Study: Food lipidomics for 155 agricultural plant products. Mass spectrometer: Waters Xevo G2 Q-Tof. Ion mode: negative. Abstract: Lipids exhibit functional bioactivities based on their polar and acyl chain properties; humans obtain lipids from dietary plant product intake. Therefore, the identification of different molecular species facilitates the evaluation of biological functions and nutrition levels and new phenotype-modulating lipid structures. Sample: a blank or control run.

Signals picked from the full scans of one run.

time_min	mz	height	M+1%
0.63	182.917	2.9e2	-
0.63	107.023	2.3e2	-
0.64	178.979	3.7e2	-
0.64	206.971	3.5e2	-
0.64	197.805	3.5e2	-
0.64	144.883	2.6e2	-
0.64	216.873	2.5e2	-
0.64	199.801	2.3e2	-
0.65	214.882	4.2e2	-
0.65	121.040	1.8e2	-
0.65	134.866	3.6e2	-
0.65	142.038	1.6e2	-
0.65	263.894	1.4e2	-
0.65	106.042	1.7e2	-
0.66	206.975	2.2e2	-
0.66	241.896	3.6e2	-
0.66	182.922	3.5e2	-
0.67	143.866	4.4e2	-
0.67	324.713	1.7e2	-
0.67	146.935	1.6e2	-
0.67	122.890	3.5e2	-
0.68	102.946	2.0e2	-
0.68	263.887	1.7e2	-
0.68	191.857	2.3e2	-
0.68	134.028	1.9e2	-
0.69	106.037	1.6e2	-
0.70	216.879	2.7e2	-
0.70	195.814	2.7e2	-
0.71	136.047	2.5e2	-
0.71	134.038	1.9e2	-
0.71	144.878	1.7e2	-
0.71	241.894	1.5e2	-
0.72	130.046	1.8e2	-
0.72	122.036	1.8e2	-
0.72	102.949	1.6e2	-
0.72	261.892	1.9e2	-
0.73	170.886	2.3e2	-
0.73	142.882	2.2e2	-
0.73	255.818	1.8e2	-
0.73	121.037	1.8e2	-
0.74	149.913	2.0e2	-
0.74	197.809	3.1e2	-
0.75	144.059	1.8e2	-
0.76	182.922	2.9e2	-
0.76	216.875	3.5e2	-
0.76	303.942	2.2e2	-
0.76	178.974	2.6e2	-
0.78	149.909	2.4e2	-
0.78	102.951	2.2e2	-
0.78	122.892	2.1e2	-
0.78	341.041	2.8e2	-
0.78	322.711	2.3e2	-
0.78	318.719	1.3e2	-
0.78	243.898	4.0e2	-
0.78	195.808	3.0e2	-
0.78	299.007	2.3e2	-
0.79	136.051	3.1e2	-
0.79	107.023	1.5e2	-
0.79	256.956	1.6e2	-
0.80	143.868	2.1e2	-
0.80	123.053	1.7e2	-
0.81	206.970	2.9e2	-
0.81	148.051	1.6e2	-
0.81	255.820	1.5e2	-
0.81	199.805	2.5e2	-
0.82	210.948	3.9e2	-
0.82	320.712	3.7e2	-
0.82	241.895	4.6e2	-
0.82	216.873	4.0e2	-
0.82	144.877	3.0e2	-
0.83	107.027	2.7e2	-
0.83	320.717	2.2e2	-
0.83	106.037	1.6e2	-
0.84	142.880	2.1e2	-
0.84	137.010	2.2e2	-
0.85	178.979	3.3e2	-
0.85	146.936	4.0e2	-
0.85	102.949	3.3e2	-
0.85	162.833	3.2e2	-
0.85	199.802	2.8e2	-
0.86	170.882	4.1e2	-
0.86	318.719	1.6e2	-
0.86	121.040	1.5e2	-
0.86	219.843	3.9e2	-
0.86	164.835	1.4e2	-
0.87	182.954	2.1e2	-
0.88	197.811	3.2e2	-
0.88	149.909	2.0e2	-
0.88	162.842	3.2e2	-
0.89	134.038	2.0e2	-
0.90	221.842	3.0e2	-
0.90	121.030	2.0e2	-
0.90	197.807	3.9e2	-
0.90	146.963	3.2e2	-
0.90	134.867	2.3e2	-
0.90	195.814	2.2e2	-
0.90	298.995	1.6e2	-
0.91	243.900	3.8e2	-
0.91	303.940	1.4e2	-
0.91	322.711	2.9e2	-
0.91	256.956	2.2e2	-
0.92	180.927	2.4e2	-
0.92	324.714	2.0e2	-
0.92	136.860	1.8e2	-
0.92	184.948	1.6e2	-
0.93	132.867	3.8e2	-
0.93	134.863	3.1e2	-
0.93	195.810	3.3e2	-
0.93	210.949	3.8e2	-
0.93	130.042	1.8e2	-
0.94	191.858	2.1e2	-
0.94	102.948	2.5e2	-
0.95	107.024	3.3e2	-
0.95	134.866	2.2e2	-
0.96	241.897	2.8e2	-
0.96	134.038	2.7e2	-
0.96	206.972	3.5e2	-
0.96	143.866	3.2e2	-
0.96	123.055	2.1e2	-
0.96	149.912	2.2e2	-
0.97	142.880	2.6e2	-
0.97	146.938	3.0e2	-
0.97	265.151	1.6e2	-
0.98	132.868	3.4e2	-
0.98	122.896	3.1e2	-
0.98	149.907	2.3e2	-
0.98	121.040	1.3e2	-
0.99	148.055	2.0e2	-
0.99	263.889	1.9e2	-
1.00	206.973	2.6e2	-
1.01	107.026	2.9e2	-
1.01	118.003	1.6e2	-
1.01	146.939	2.2e2	-
1.01	136.859	1.4e2	-
1.02	324.710	2.0e2	-
1.02	109.045	1.9e2	-
1.02	216.877	3.6e2	-
1.03	144.882	2.8e2	-
1.03	142.883	1.9e2	-
1.03	134.034	1.6e2	-
1.03	212.951	1.3e2	-
1.04	134.861	1.9e2	-
1.05	137.008	3.0e2	-
1.05	134.868	3.3e2	-
1.06	322.707	2.8e2	-
1.06	124.891	1.5e2	-
1.06	130.040	1.4e2	-
1.06	146.038	2.3e2	-
1.07	144.879	2.1e2	-
1.07	106.039	1.6e2	-
1.07	256.957	1.8e2	-
1.08	195.812	3.3e2	-
1.08	122.036	3.2e2	-
1.09	146.939	1.7e2	-
1.09	243.899	3.9e2	-
1.09	133.042	1.9e2	-
1.09	123.054	1.8e2	-
1.09	166.905	1.5e2	-
1.10	142.884	2.2e2	-
1.10	182.922	1.9e2	-
1.11	341.052	3.2e2	-
1.11	144.875	2.5e2	-
1.11	134.865	2.0e2	-
1.11	241.899	2.6e2	-
1.11	146.935	2.3e2	-
1.12	216.881	2.4e2	-
1.12	106.043	2.1e2	-
1.12	245.893	1.6e2	-
1.12	132.871	2.4e2	-
1.12	197.810	4.1e2	-
1.12	144.881	2.1e2	-
1.13	146.940	1.8e2	-
1.13	102.951	1.8e2	-
1.14	122.894	4.1e2	-
1.14	149.914	2.2e2	-
1.14	303.935	1.8e2	-
1.14	170.880	2.8e2	-
1.14	182.922	2.6e2	-
1.14	184.957	1.6e2	-
1.15	195.909	4.1e2	-
1.15	197.807	3.7e2	-
1.15	121.041	2.2e2	-
1.15	320.710	2.1e2	-
1.15	257.818	1.9e2	-
1.15	223.802	1.5e2	-
1.15	136.052	3.2e2	-
1.15	134.034	2.4e2	-
1.15	134.868	2.3e2	-
1.16	199.805	2.4e2	-
1.17	195.816	3.4e2	-
1.17	148.053	1.5e2	-
1.17	170.885	4.2e2	-
1.17	178.974	1.8e2	-
1.18	206.972	2.4e2	-
1.18	164.835	1.5e2	-
1.18	277.179	1.3e2	-
1.18	144.885	2.9e2	-
1.18	122.898	2.7e2	-
1.19	122.891	1.8e2	-
1.19	182.838	1.6e2	-
